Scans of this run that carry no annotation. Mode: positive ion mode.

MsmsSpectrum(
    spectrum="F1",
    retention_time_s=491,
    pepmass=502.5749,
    MZ=np.array([128.058, 137.132, 139.115, 164.985, 207.137, 217.172, 236.151, 305.171, 382.276, 416.967, 458.966, 472.422, 484.911, 500.368]),
    ab=np.array([70, 86, 86, 68, 78, 68, 87, 94, 70, 79, 73, 84, 100, 83])
)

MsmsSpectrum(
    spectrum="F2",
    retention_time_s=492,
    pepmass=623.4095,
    MZ=np.array([477.228, 478.231, 491.206, 492.216, 493.211, 501.226, 502.234, 519.240, 521.225, 524.238, 536.239, 537.245, 563.229, 564.234]),
    ab=np.array([28, 21, 94, 27, 24, 12, 24, 16, 13, 13, 100, 54, 30, 13])
)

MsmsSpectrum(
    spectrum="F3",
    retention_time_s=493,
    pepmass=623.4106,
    MZ=np.array([446.248, 477.228, 478.232, 491.207, 492.212, 492.240, 501.227, 502.234, 519.235, 536.242, 537.244, 538.249, 563.228, 564.236]),
    ab=np.array([11, 25, 15, 100, 26, 26, 10, 11, 10, 92, 36, 13, 22, 13])
)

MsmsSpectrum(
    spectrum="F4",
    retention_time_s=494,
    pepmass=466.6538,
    MZ=np.array([215.253, 229.001, 235.223, 240.072, 242.298, 247.109, 250.936, 251.107, 279.197, 284.149, 410.206, 422.258, 425.129, 449.223]),
    ab=np.array([85, 80, 91, 96, 100, 82, 91, 89, 80, 80, 84, 78, 80, 82])
)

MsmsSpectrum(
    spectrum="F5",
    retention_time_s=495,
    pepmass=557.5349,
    MZ=np.array([152.070, 159.011, 191.075, 233.113, 288.924, 322.140, 409.211, 424.897, 495.364, 509.313, 525.370, 554.362, 554.407, 555.270]),
    ab=np.array([27, 27, 27, 28, 68, 26, 28, 64, 37, 29, 100, 27, 38, 35])
)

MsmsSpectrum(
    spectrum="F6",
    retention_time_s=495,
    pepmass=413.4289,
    MZ=np.array([144.101, 216.095, 251.125, 259.092, 322.040, 323.230, 335.136, 342.184, 345.235, 362.212, 371.050, 375.178, 377.224, 388.659]),
    ab=np.array([54, 59, 50, 62, 49, 49, 56, 52, 100, 48, 55, 58, 52, 47])
)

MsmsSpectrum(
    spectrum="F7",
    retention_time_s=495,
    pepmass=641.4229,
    MZ=np.array([288.925, 453.191, 474.419, 495.228, 505.225, 509.250, 523.229, 537.250, 552.234, 563.222, 566.285, 638.193, 639.299, 639.413]),
    ab=np.array([48, 44, 42, 55, 61, 51, 49, 61, 53, 40, 42, 38, 100, 54])
)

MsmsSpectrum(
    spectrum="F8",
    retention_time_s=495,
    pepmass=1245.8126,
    MZ=np.array([117.069, 226.953, 491.206, 497.333, 536.245, 579.327, 619.233, 623.249, 624.251, 625.259, 626.282, 943.023, 959.130, 1107.174]),
    ab=np.array([5, 5, 5, 5, 9, 6, 5, 100, 40, 26, 9, 6, 5, 5])
)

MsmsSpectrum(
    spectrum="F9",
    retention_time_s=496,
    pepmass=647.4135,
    MZ=np.array([443.222, 493.262, 495.258, 499.248, 515.241, 521.256, 522.257, 543.235, 544.236, 571.230, 572.231, 603.257, 605.252, 625.265]),
    ab=np.array([21, 24, 23, 30, 58, 100, 83, 59, 29, 54, 36, 24, 17, 18])
)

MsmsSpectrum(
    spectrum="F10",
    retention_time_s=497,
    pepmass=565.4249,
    MZ=np.array([266.118, 343.127, 364.248, 427.104, 434.245, 461.272, 491.243, 492.248, 493.259, 494.260, 505.273, 506.261, 521.246, 537.277]),
    ab=np.array([15, 14, 17, 16, 19, 17, 39, 100, 32, 22, 16, 17, 16, 17])
)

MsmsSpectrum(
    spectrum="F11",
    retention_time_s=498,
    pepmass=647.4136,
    MZ=np.array([470.241, 493.259, 499.249, 500.248, 511.233, 515.240, 516.245, 517.254, 521.254, 522.259, 543.235, 571.234, 588.229, 603.259]),
    ab=np.array([14, 10, 17, 12, 10, 29, 23, 11, 100, 19, 32, 19, 11, 25])
)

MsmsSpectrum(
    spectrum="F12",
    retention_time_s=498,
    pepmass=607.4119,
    MZ=np.array([327.231, 446.242, 475.213, 501.227, 503.229, 519.231, 531.240, 547.233, 548.236, 549.241, 550.253, 551.267, 591.266, 605.019]),
    ab=np.array([57, 58, 55, 48, 56, 48, 55, 100, 52, 67, 55, 57, 52, 61])
)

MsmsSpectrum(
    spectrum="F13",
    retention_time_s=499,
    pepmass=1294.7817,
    MZ=np.array([144.094, 543.293, 565.253, 593.221, 595.530, 623.252, 625.265, 626.264, 627.268, 669.219, 712.365, 729.153, 735.475, 1040.647]),
    ab=np.array([4, 5, 11, 6, 4, 5, 100, 43, 9, 5, 5, 5, 4, 5])
)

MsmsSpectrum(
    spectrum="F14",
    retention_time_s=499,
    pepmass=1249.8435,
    MZ=np.array([260.195, 345.312, 544.328, 581.274, 582.263, 623.255, 624.240, 625.264, 625.355, 626.269, 627.269, 628.267, 630.184, 697.294]),
    ab=np.array([3, 3, 3, 9, 3, 6, 4, 100, 3, 20, 10, 4, 3, 3])
)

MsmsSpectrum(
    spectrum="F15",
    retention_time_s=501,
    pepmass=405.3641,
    MZ=np.array([154.065, 175.978, 284.172, 308.849, 310.716, 319.191, 327.228, 328.236, 337.214, 351.660, 362.674, 369.001, 401.033, 402.022]),
    ab=np.array([70, 68, 69, 69, 73, 76, 100, 77, 77, 69, 99, 76, 92, 78])
)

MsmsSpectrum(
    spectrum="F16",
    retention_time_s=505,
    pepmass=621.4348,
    MZ=np.array([451.208, 465.229, 466.232, 491.206, 492.204, 493.260, 503.236, 504.237, 521.252, 537.244, 538.256, 547.227, 565.245, 607.249]),
    ab=np.array([37, 40, 44, 14, 28, 15, 26, 15, 40, 20, 100, 35, 60, 20])
)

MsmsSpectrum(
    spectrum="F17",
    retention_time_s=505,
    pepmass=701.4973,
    MZ=np.array([524.265, 527.259, 539.228, 542.289, 567.235, 569.282, 597.301, 600.290, 614.305, 641.287, 642.303, 698.516, 699.481, 699.556]),
    ab=np.array([52, 57, 97, 77, 49, 58, 100, 50, 63, 54, 73, 75, 76, 58])
)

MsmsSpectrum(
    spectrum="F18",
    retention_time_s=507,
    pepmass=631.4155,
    MZ=np.array([534.256, 537.225, 538.229, 539.235, 555.234, 556.234, 572.250, 581.211, 609.269, 613.240, 628.273, 628.406, 628.908, 629.438]),
    ab=np.array([22, 97, 66, 28, 27, 30, 20, 49, 35, 52, 22, 42, 32, 100])
)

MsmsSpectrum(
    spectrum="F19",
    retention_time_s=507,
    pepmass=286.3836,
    MZ=np.array([146.080, 203.116, 213.254, 268.303, 284.323]),
    ab=np.array([47, 66, 35, 100, 49])
)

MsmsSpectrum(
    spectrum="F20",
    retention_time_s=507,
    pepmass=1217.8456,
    MZ=np.array([591.257, 609.270, 610.273, 611.274, 612.280]),
    ab=np.array([5, 100, 42, 11, 2])
)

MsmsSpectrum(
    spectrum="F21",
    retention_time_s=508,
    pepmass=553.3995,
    MZ=np.array([104.968, 250.010, 309.079, 310.179, 359.364, 387.286, 408.193, 444.335, 460.787, 489.896, 515.157, 550.635, 551.342, 551.396]),
    ab=np.array([64, 70, 67, 63, 100, 89, 67, 79, 71, 69, 70, 66, 94, 63])
)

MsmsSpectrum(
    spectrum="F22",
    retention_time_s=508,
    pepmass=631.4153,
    MZ=np.array([508.177, 515.252, 532.242, 533.257, 537.226, 538.228, 555.234, 571.227, 581.211, 582.215, 609.272, 613.243, 628.268, 629.412]),
    ab=np.array([11, 11, 11, 17, 100, 43, 20, 13, 18, 24, 15, 22, 10, 13])
)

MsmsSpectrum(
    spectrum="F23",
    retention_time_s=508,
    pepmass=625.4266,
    MZ=np.array([451.209, 465.228, 466.234, 477.227, 477.258, 493.255, 503.238, 538.255, 539.258, 550.255, 565.242, 566.247, 609.270, 623.277]),
    ab=np.array([57, 50, 48, 52, 38, 81, 46, 97, 45, 34, 36, 65, 38, 100])
)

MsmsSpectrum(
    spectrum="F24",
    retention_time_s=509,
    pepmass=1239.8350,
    MZ=np.array([537.228, 555.237, 556.237, 581.215, 587.268, 588.269, 599.217, 609.266, 610.273, 613.244, 614.250, 631.252, 632.256, 633.260]),
    ab=np.array([6, 7, 3, 6, 4, 3, 4, 7, 4, 6, 5, 100, 39, 6])
)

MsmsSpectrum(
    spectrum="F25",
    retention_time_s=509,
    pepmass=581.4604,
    MZ=np.array([407.221, 421.235, 465.223, 466.228, 476.254, 479.245, 493.257, 494.258, 495.256, 508.281, 509.284, 549.274, 552.271, 579.343]),
    ab=np.array([12, 95, 25, 21, 16, 23, 25, 13, 13, 100, 36, 15, 17, 19])
)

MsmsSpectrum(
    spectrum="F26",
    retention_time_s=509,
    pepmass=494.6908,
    MZ=np.array([111.083, 242.241, 258.116, 271.328, 273.037, 308.098, 332.112, 332.217, 347.037, 397.404, 471.186, 485.921, 487.750, 492.380]),
    ab=np.array([86, 76, 76, 77, 81, 79, 76, 84, 86, 100, 79, 79, 89, 84])
)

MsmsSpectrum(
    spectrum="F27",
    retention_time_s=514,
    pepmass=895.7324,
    MZ=np.array([184.075, 229.090, 242.963, 310.312, 325.233, 394.320, 418.887, 434.215, 455.154, 562.445, 573.456, 704.880, 780.382, 877.162]),
    ab=np.array([84, 100, 72, 88, 90, 78, 93, 88, 74, 76, 91, 84, 83, 79])
)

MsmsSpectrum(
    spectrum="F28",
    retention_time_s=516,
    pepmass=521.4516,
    MZ=np.array([111.044, 195.000, 251.025, 270.322, 321.202, 394.139, 464.524, 473.703, 473.842, 518.440, 519.303, 519.334, 519.373, 519.442]),
    ab=np.array([100, 75, 36, 23, 16, 19, 19, 29, 18, 17, 18, 21, 28, 26])
)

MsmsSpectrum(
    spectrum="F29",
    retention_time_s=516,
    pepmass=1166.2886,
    MZ=np.array([46.939, 175.108, 195.137, 224.124, 226.948, 300.176, 543.311, 611.464, 645.182, 666.249, 835.350, 923.191, 1074.370, 1163.546]),
    ab=np.array([68, 62, 77, 70, 100, 62, 67, 88, 64, 79, 77, 85, 68, 77])
)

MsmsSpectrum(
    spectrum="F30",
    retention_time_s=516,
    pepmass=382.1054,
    MZ=np.array([109.101, 111.123, 171.121, 277.063, 301.213, 319.098, 320.100, 323.162, 348.662, 360.249, 362.329, 362.981, 368.999, 376.667]),
    ab=np.array([48, 61, 50, 49, 56, 100, 81, 55, 54, 79, 50, 51, 55, 49])
)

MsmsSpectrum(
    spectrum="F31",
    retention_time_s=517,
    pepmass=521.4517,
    MZ=np.array([111.043, 121.972, 194.998, 251.027, 270.317, 276.997, 288.918, 435.136, 463.200, 482.251, 493.205, 518.336, 519.297, 519.326]),
    ab=np.array([100, 26, 89, 38, 35, 24, 23, 23, 23, 26, 24, 29, 38, 31])
)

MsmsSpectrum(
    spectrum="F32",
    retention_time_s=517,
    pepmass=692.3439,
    MZ=np.array([207.097, 256.106, 297.109, 398.730, 424.893, 464.164, 486.860, 555.849, 598.129, 600.127, 620.139, 632.147, 644.131, 689.539]),
    ab=np.array([63, 65, 63, 72, 72, 73, 85, 61, 88, 85, 66, 62, 100, 69])
)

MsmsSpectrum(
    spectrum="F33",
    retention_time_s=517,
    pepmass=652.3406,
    MZ=np.array([246.858, 399.155, 467.218, 494.221, 505.221, 531.765, 551.224, 578.230, 605.375, 637.267, 647.027, 649.555, 650.437, 650.506]),
    ab=np.array([55, 54, 75, 63, 60, 58, 71, 71, 59, 100, 54, 74, 53, 74])
)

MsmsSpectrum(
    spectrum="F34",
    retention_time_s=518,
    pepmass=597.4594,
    MZ=np.array([226.954, 464.209, 509.256, 536.242, 537.250, 552.285, 561.950, 562.367, 562.869, 594.494, 594.591, 595.344, 595.388, 597.458]),
    ab=np.array([63, 58, 46, 100, 62, 45, 46, 69, 53, 64, 58, 70, 69, 55])
)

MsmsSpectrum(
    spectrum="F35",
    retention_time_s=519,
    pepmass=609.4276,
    MZ=np.array([476.218, 485.232, 486.207, 503.240, 515.244, 531.239, 532.241, 533.247, 550.253, 559.232, 560.237, 591.260, 592.256, 607.256]),
    ab=np.array([49, 43, 33, 75, 46, 99, 48, 38, 90, 100, 58, 87, 54, 46])
)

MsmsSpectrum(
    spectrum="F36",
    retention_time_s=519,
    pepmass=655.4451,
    MZ=np.array([378.387, 418.207, 450.241, 453.191, 496.197, 505.224, 506.226, 578.225, 609.273, 643.055, 652.479, 652.886, 653.347, 653.467]),
    ab=np.array([60, 74, 69, 73, 62, 100, 62, 80, 57, 58, 72, 60, 77, 59])
)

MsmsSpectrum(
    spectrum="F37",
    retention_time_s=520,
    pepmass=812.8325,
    MZ=np.array([236.149, 498.378, 499.379, 514.370, 552.390, 553.391, 692.506, 693.511, 760.608, 761.609, 776.602, 777.600, 794.613, 795.613]),
    ab=np.array([55, 100, 40, 42, 30, 28, 56, 26, 54, 26, 52, 37, 40, 58])
)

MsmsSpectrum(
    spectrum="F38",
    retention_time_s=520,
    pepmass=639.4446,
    MZ=np.array([451.213, 452.215, 465.224, 479.243, 493.258, 503.247, 521.253, 524.247, 537.254, 538.252, 539.265, 547.230, 565.244, 566.249]),
    ab=np.array([60, 29, 28, 29, 61, 35, 61, 38, 47, 100, 28, 40, 30, 37])
)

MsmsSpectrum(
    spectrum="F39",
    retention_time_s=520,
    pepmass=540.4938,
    MZ=np.array([242.920, 333.186, 432.752, 463.251, 464.009, 466.116, 500.492, 504.341, 509.973, 510.764, 529.362, 529.881, 531.370, 538.387]),
    ab=np.array([87, 82, 75, 77, 87, 93, 90, 75, 82, 85, 75, 100, 90, 87])
)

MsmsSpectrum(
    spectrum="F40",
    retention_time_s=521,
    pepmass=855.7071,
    MZ=np.array([144.096, 236.206, 237.900, 260.150, 497.372, 522.309, 608.329, 710.448, 782.466, 783.455, 810.473, 811.493, 813.507, 828.607]),
    ab=np.array([54, 56, 60, 53, 75, 53, 57, 53, 87, 65, 52, 54, 56, 100])
)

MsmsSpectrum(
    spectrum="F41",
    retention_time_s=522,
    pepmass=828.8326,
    MZ=np.array([162.110, 236.150, 274.167, 373.281, 496.361, 498.376, 514.371, 542.402, 552.391, 568.381, 569.389, 776.597, 792.584, 810.611]),
    ab=np.array([50, 96, 48, 44, 56, 57, 100, 42, 49, 73, 47, 69, 66, 57])
)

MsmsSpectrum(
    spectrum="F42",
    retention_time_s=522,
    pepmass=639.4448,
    MZ=np.array([225.168, 465.234, 466.230, 477.244, 493.258, 504.254, 521.253, 522.251, 538.256, 539.264, 565.243, 566.263, 577.877, 637.458]),
    ab=np.array([35, 36, 45, 38, 49, 54, 43, 38, 100, 40, 59, 38, 40, 39])
)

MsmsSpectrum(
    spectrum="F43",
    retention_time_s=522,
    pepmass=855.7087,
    MZ=np.array([218.144, 244.134, 708.517, 709.504, 726.520, 767.038, 783.461, 811.507, 825.545, 828.614, 851.563, 852.571, 852.691, 853.539]),
    ab=np.array([61, 55, 57, 57, 73, 66, 57, 88, 61, 100, 61, 59, 63, 62])
)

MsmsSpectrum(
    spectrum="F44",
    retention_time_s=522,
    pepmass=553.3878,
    MZ=np.array([362.939, 435.216, 440.022, 466.235, 479.200, 493.230, 494.230, 495.237, 518.341, 521.214, 522.207, 525.249, 550.622, 551.448]),
    ab=np.array([34, 59, 34, 77, 40, 56, 43, 34, 65, 51, 38, 100, 35, 41])
)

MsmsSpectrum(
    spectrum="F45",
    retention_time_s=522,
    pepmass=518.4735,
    MZ=np.array([111.044, 136.996, 144.082, 194.998, 196.012, 203.125, 251.025, 275.201, 320.146, 401.368, 481.736, 507.936, 515.385, 515.867]),
    ab=np.array([100, 26, 28, 40, 26, 24, 46, 79, 34, 27, 26, 25, 56, 36])
)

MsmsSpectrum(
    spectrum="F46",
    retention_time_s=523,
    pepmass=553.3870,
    MZ=np.array([235.070, 435.219, 466.235, 493.228, 494.226, 496.250, 518.342, 518.847, 522.214, 523.223, 524.200, 525.248, 526.252, 551.392]),
    ab=np.array([22, 24, 30, 26, 35, 28, 24, 53, 45, 27, 24, 100, 23, 23])
)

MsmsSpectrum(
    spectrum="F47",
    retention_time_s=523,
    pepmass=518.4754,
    MZ=np.array([111.043, 171.022, 188.097, 194.997, 251.026, 275.204, 293.214, 320.152, 399.799, 416.245, 507.855, 515.872, 515.954, 516.360]),
    ab=np.array([83, 31, 60, 100, 67, 45, 31, 31, 28, 28, 37, 46, 33, 37])
)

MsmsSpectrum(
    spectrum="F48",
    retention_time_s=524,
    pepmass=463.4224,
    MZ=np.array([111.085, 136.050, 177.025, 269.106, 322.205, 323.073, 327.400, 357.204, 365.145, 368.926, 371.227, 429.361, 446.763, 449.256]),
    ab=np.array([79, 100, 94, 67, 74, 68, 68, 83, 67, 74, 74, 65, 65, 67])
)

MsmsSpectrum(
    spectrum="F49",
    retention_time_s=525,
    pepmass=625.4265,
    MZ=np.array([451.211, 460.220, 520.242, 523.236, 531.235, 532.232, 536.243, 538.255, 549.247, 550.248, 559.229, 565.248, 591.259, 623.285]),
    ab=np.array([18, 19, 17, 17, 24, 17, 20, 25, 37, 17, 15, 27, 30, 100])
)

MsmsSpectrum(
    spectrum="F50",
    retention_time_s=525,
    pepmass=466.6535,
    MZ=np.array([149.041, 166.166, 170.077, 179.986, 201.161, 306.166, 336.320, 381.358, 405.148, 445.317, 448.266, 458.224, 463.183, 463.297]),
    ab=np.array([72, 96, 85, 87, 72, 94, 87, 89, 77, 85, 77, 100, 77, 75])
)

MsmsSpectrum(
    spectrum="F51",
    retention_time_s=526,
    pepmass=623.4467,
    MZ=np.array([485.229, 503.244, 515.241, 516.248, 521.257, 531.238, 532.241, 538.252, 549.248, 550.251, 559.234, 560.236, 591.260, 592.260]),
    ab=np.array([30, 21, 41, 20, 26, 83, 35, 22, 100, 80, 49, 37, 71, 35])
)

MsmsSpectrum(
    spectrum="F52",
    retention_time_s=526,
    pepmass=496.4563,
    MZ=np.array([201.122, 219.215, 226.952, 242.284, 300.131, 313.129, 320.175, 340.115, 434.799, 444.419, 466.735, 473.244, 493.845, 494.565]),
    ab=np.array([3, 3, 4, 3, 5, 4, 3, 4, 4, 4, 3, 3, 6, 100])
)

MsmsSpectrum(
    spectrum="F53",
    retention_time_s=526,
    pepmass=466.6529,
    MZ=np.array([115.088, 143.953, 169.159, 234.073, 238.112, 241.198, 305.129, 305.188, 371.222, 422.376, 457.922, 463.782, 464.282, 464.427]),
    ab=np.array([84, 59, 59, 63, 60, 60, 61, 69, 80, 70, 59, 63, 74, 100])
)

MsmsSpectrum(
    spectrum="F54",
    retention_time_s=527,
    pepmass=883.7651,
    MZ=np.array([329.085, 385.150, 426.179, 440.209, 443.193, 515.206, 539.216, 551.274, 581.267, 627.307, 655.335, 667.332, 781.430, 782.427]),
    ab=np.array([95, 96, 80, 81, 100, 78, 70, 74, 69, 96, 70, 83, 87, 76])
)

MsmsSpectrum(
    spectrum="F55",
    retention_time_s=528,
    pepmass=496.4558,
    MZ=np.array([95.083, 123.037, 165.159, 166.088, 187.146, 226.952, 369.204, 421.219, 478.730, 485.339, 494.314, 494.409, 494.562, 496.455]),
    ab=np.array([4, 4, 3, 5, 3, 4, 3, 3, 3, 6, 6, 4, 100, 3])
)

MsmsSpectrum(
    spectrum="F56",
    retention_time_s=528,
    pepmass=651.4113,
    MZ=np.array([487.207, 488.227, 505.219, 507.236, 515.213, 516.203, 535.232, 537.245, 560.200, 563.234, 564.238, 567.254, 577.204, 619.223]),
    ab=np.array([32, 34, 37, 34, 33, 32, 49, 46, 39, 33, 100, 35, 34, 36])
)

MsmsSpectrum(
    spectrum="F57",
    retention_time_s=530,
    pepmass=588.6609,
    MZ=np.array([134.098, 157.075, 227.136, 269.027, 270.262, 334.243, 358.208, 416.788, 436.834, 441.303, 517.785, 546.481, 570.510, 571.492]),
    ab=np.array([75, 72, 76, 68, 68, 72, 72, 73, 72, 68, 83, 84, 100, 65])
)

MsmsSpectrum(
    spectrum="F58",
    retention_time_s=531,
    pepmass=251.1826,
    MZ=np.array([82.079, 194.082, 196.100, 209.077, 215.087, 216.089, 222.091, 222.124, 223.076, 223.099, 224.094, 229.084, 236.090, 237.100]),
    ab=np.array([32, 36, 32, 45, 31, 38, 34, 36, 36, 56, 35, 100, 92, 89])
)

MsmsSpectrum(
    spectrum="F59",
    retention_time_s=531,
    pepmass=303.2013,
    MZ=np.array([187.084, 194.082, 209.106, 210.083, 210.110, 216.099, 222.116, 230.101, 230.114, 237.100, 244.107, 251.118, 301.120, 301.143]),
    ab=np.array([8, 6, 10, 6, 6, 8, 7, 6, 6, 11, 6, 100, 8, 7])
)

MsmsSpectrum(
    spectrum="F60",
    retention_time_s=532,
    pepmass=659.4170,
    MZ=np.array([491.246, 501.229, 502.230, 513.232, 514.231, 523.207, 527.237, 529.252, 533.255, 534.260, 555.236, 556.240, 637.259, 657.456]),
    ab=np.array([7, 22, 16, 13, 10, 6, 11, 10, 31, 14, 100, 47, 8, 14])
)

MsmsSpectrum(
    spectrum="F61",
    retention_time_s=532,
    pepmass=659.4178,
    MZ=np.array([236.151, 482.231, 491.237, 501.229, 502.236, 513.226, 514.222, 528.248, 533.254, 534.253, 555.234, 556.239, 557.244, 640.509]),
    ab=np.array([6, 6, 11, 27, 13, 14, 8, 13, 30, 11, 100, 42, 12, 6])
)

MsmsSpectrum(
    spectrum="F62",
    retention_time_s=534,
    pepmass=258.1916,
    MZ=np.array([103.075, 113.090, 125.098, 131.106, 135.114, 139.147, 150.131, 163.153, 171.142, 185.148, 194.087, 201.183, 211.947, 241.164]),
    ab=np.array([61, 66, 70, 60, 64, 61, 60, 66, 70, 61, 100, 63, 70, 64])
)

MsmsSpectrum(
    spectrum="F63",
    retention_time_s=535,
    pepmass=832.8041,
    MZ=np.array([319.218, 431.269, 503.297, 504.304, 518.340, 560.372, 643.413, 644.421, 645.428, 657.469, 727.506, 745.516, 746.519, 747.526]),
    ab=np.array([27, 26, 23, 32, 20, 23, 100, 53, 21, 26, 24, 42, 25, 28])
)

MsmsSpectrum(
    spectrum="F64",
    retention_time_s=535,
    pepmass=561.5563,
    MZ=np.array([138.026, 156.031, 157.040, 174.974, 177.107, 265.151, 274.146, 333.203, 345.315, 403.407, 480.478, 539.445, 559.132, 559.386]),
    ab=np.array([40, 57, 37, 35, 33, 51, 35, 100, 33, 35, 33, 41, 75, 88])
)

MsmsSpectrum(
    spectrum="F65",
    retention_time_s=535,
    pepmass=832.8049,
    MZ=np.array([466.277, 503.291, 605.382, 627.426, 643.423, 644.417, 645.422, 727.504, 729.526, 730.486, 745.525, 792.584, 829.593, 830.525]),
    ab=np.array([37, 31, 31, 37, 100, 53, 36, 40, 32, 34, 78, 31, 33, 33])
)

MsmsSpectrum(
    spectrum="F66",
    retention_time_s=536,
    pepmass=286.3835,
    MZ=np.array([134.121, 142.170, 151.076, 216.159, 220.937, 223.156, 231.166, 243.105, 249.255, 251.116, 263.140, 268.134, 268.303, 284.294]),
    ab=np.array([16, 16, 17, 18, 17, 17, 16, 16, 16, 23, 21, 16, 15, 100])
)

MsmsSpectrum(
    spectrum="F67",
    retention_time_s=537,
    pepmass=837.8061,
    MZ=np.array([158.963, 226.951, 357.087, 463.559, 519.253, 562.246, 681.406, 702.869, 781.826, 787.535, 788.567, 834.599, 835.569, 835.612]),
    ab=np.array([48, 100, 46, 59, 60, 42, 43, 46, 43, 45, 49, 64, 48, 56])
)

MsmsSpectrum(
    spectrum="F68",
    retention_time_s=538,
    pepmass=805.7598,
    MZ=np.array([135.119, 236.145, 265.116, 288.918, 337.208, 349.211, 514.371, 563.332, 568.378, 708.492, 722.492, 776.594, 789.610, 803.511]),
    ab=np.array([31, 19, 21, 28, 19, 100, 21, 31, 18, 33, 20, 20, 20, 56])
)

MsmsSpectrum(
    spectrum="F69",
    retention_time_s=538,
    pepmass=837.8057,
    MZ=np.array([180.080, 226.950, 236.136, 255.063, 305.136, 349.209, 422.147, 460.393, 466.288, 495.590, 707.518, 833.544, 834.586, 835.563]),
    ab=np.array([54, 88, 89, 66, 58, 58, 56, 56, 59, 54, 59, 56, 67, 100])
)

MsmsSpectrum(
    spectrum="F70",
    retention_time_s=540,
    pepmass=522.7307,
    MZ=np.array([111.045, 113.130, 195.001, 226.962, 270.318, 275.199, 281.115, 293.215, 421.231, 429.332, 435.216, 436.226, 450.247, 520.573]),
    ab=np.array([89, 39, 94, 39, 47, 94, 36, 56, 37, 37, 100, 98, 36, 40])
)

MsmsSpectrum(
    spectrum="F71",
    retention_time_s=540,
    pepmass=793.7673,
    MZ=np.array([159.117, 289.073, 355.101, 391.201, 425.736, 537.252, 670.436, 671.459, 687.462, 688.456, 778.595, 778.643, 790.560, 791.535]),
    ab=np.array([42, 42, 41, 39, 41, 39, 66, 52, 77, 49, 46, 42, 100, 84])
)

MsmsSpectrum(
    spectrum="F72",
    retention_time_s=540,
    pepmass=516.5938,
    MZ=np.array([146.100, 175.040, 195.000, 197.096, 209.097, 209.120, 218.135, 238.069, 331.050, 342.232, 401.057, 474.821, 494.235, 505.785]),
    ab=np.array([68, 76, 100, 65, 73, 73, 61, 67, 71, 68, 77, 79, 62, 62])
)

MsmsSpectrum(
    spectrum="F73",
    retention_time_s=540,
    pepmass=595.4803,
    MZ=np.array([222.257, 291.164, 416.163, 421.238, 447.264, 479.248, 503.952, 507.275, 517.229, 564.315, 567.294, 592.799, 593.359, 593.469]),
    ab=np.array([52, 49, 46, 100, 45, 56, 49, 50, 44, 56, 79, 47, 49, 58])
)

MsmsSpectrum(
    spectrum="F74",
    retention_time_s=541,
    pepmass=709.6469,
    MZ=np.array([115.086, 377.316, 518.373, 535.406, 536.402, 577.458, 667.421, 676.566, 691.488, 706.473, 707.298, 707.422, 707.485, 707.548]),
    ab=np.array([46, 24, 26, 100, 29, 86, 26, 33, 22, 33, 40, 24, 30, 44])
)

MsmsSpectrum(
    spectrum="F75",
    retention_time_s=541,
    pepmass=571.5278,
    MZ=np.array([277.211, 326.278, 334.196, 342.206, 395.350, 414.253, 415.173, 495.236, 518.238, 537.239, 555.004, 568.262, 569.258, 569.491]),
    ab=np.array([49, 35, 39, 38, 100, 34, 43, 39, 37, 37, 36, 64, 51, 55])
)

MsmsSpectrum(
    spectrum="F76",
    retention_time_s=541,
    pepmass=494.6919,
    MZ=np.array([187.086, 226.945, 229.113, 240.272, 242.283, 254.196, 257.155, 273.040, 369.786, 399.166, 404.239, 425.247, 473.915, 492.544]),
    ab=np.array([84, 64, 70, 75, 62, 73, 65, 61, 70, 68, 71, 65, 74, 100])
)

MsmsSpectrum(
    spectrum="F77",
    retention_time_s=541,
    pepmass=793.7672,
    MZ=np.array([93.055, 187.843, 235.082, 240.229, 288.917, 373.237, 434.297, 457.304, 474.374, 593.365, 651.389, 695.455, 776.433, 791.484]),
    ab=np.array([77, 81, 75, 77, 72, 84, 84, 74, 100, 99, 80, 72, 93, 83])
)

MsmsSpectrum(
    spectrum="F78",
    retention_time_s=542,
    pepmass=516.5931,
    MZ=np.array([111.041, 138.971, 145.103, 162.972, 194.995, 198.100, 252.113, 279.080, 335.288, 423.304, 474.131, 500.865, 506.250, 514.309]),
    ab=np.array([77, 75, 75, 77, 80, 72, 100, 72, 82, 77, 75, 82, 85, 83])
)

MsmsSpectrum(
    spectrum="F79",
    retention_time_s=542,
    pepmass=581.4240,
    MZ=np.array([420.232, 421.246, 449.230, 450.232, 452.208, 476.219, 477.220, 521.261, 522.254, 547.339, 549.248, 550.252, 553.278, 579.242]),
    ab=np.array([19, 20, 28, 31, 26, 50, 22, 36, 40, 26, 100, 73, 32, 19])
)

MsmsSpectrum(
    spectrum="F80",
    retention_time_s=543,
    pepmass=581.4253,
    MZ=np.array([421.237, 435.257, 449.228, 450.235, 476.216, 477.223, 479.242, 521.968, 537.289, 549.247, 550.250, 551.258, 553.268, 579.251]),
    ab=np.array([44, 30, 29, 32, 67, 53, 57, 28, 48, 91, 100, 51, 34, 38])
)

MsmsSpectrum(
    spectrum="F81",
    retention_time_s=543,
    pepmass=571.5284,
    MZ=np.array([126.055, 149.129, 158.966, 177.176, 190.094, 277.215, 328.131, 359.294, 432.272, 459.353, 495.243, 514.943, 568.262, 569.375]),
    ab=np.array([60, 58, 55, 60, 53, 100, 54, 51, 51, 52, 74, 53, 77, 58])
)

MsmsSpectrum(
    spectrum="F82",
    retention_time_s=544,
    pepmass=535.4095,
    MZ=np.array([419.224, 433.203, 434.245, 435.253, 436.257, 447.217, 448.220, 461.233, 463.285, 506.230, 507.233, 507.275, 508.279, 533.253]),
    ab=np.array([11, 19, 30, 100, 20, 80, 26, 29, 13, 44, 14, 99, 45, 32])
)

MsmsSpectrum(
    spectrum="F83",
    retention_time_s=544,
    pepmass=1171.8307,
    MZ=np.array([533.253, 534.256, 535.269, 536.272, 537.270, 550.253, 551.261, 637.266, 638.268, 639.277, 640.281]),
    ab=np.array([7, 6, 42, 13, 3, 7, 2, 100, 38, 23, 7])
)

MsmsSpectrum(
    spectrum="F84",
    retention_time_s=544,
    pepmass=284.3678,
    MZ=np.array([111.120, 138.096, 186.078, 197.890, 209.201, 214.104, 228.232, 243.230, 244.158, 253.131, 264.938, 267.128, 268.294, 282.791]),
    ab=np.array([78, 67, 67, 69, 88, 89, 79, 65, 100, 79, 67, 68, 71, 88])
)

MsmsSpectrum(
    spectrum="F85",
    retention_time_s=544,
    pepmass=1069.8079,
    MZ=np.array([533.256, 534.256, 534.815, 535.270, 536.272, 537.274, 589.504]),
    ab=np.array([16, 7, 3, 100, 38, 10, 2])
)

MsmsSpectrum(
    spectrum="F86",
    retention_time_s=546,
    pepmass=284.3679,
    MZ=np.array([83.098, 91.056, 97.106, 113.128, 116.104, 128.114, 171.181, 173.116, 201.089, 213.078, 247.241, 267.128, 268.303, 282.285]),
    ab=np.array([77, 72, 83, 75, 80, 80, 69, 100, 78, 72, 94, 86, 81, 77])
)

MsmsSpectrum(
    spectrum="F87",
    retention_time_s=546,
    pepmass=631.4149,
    MZ=np.array([301.725, 474.413, 491.250, 501.226, 537.225, 538.228, 550.251, 555.232, 556.237, 568.299, 569.300, 587.262, 628.293, 628.508]),
    ab=np.array([19, 20, 21, 17, 100, 53, 25, 30, 33, 41, 40, 40, 36, 20])
)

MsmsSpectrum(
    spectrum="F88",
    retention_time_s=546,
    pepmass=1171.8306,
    MZ=np.array([229.081, 237.115, 533.251, 535.268, 536.266, 550.260, 609.267, 610.269, 631.251, 632.241, 637.263, 638.269, 639.276, 640.264]),
    ab=np.array([5, 5, 10, 35, 22, 7, 9, 7, 7, 6, 100, 47, 13, 5])
)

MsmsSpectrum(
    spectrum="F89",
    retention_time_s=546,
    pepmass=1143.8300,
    MZ=np.array([195.123, 469.257, 533.256, 535.268, 536.269, 537.276, 609.269, 609.333, 610.274, 611.278, 631.247, 651.281, 767.545, 1141.661]),
    ab=np.array([4, 4, 8, 100, 33, 6, 65, 7, 36, 7, 4, 5, 4, 4])
)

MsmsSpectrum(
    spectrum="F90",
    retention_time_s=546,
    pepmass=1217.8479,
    MZ=np.array([550.267, 609.271, 610.274, 611.275, 611.322, 612.278]),
    ab=np.array([2, 100, 40, 14, 4, 2])
)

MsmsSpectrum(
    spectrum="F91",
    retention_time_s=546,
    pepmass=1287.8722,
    MZ=np.array([156.072, 179.109, 267.912, 609.271, 610.263, 610.320, 637.263, 637.327, 638.265, 651.280, 652.280, 653.239, 675.203, 1069.450]),
    ab=np.array([9, 11, 9, 19, 13, 17, 91, 14, 21, 100, 48, 9, 12, 10])
)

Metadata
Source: Cyanobacteria
Instrument: maXis
Preparation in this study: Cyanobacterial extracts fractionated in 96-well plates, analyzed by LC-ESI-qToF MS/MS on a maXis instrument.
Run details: method: LC-ESI-qToF MS/MS, maXis
Title: Cyanobacteria
Accession: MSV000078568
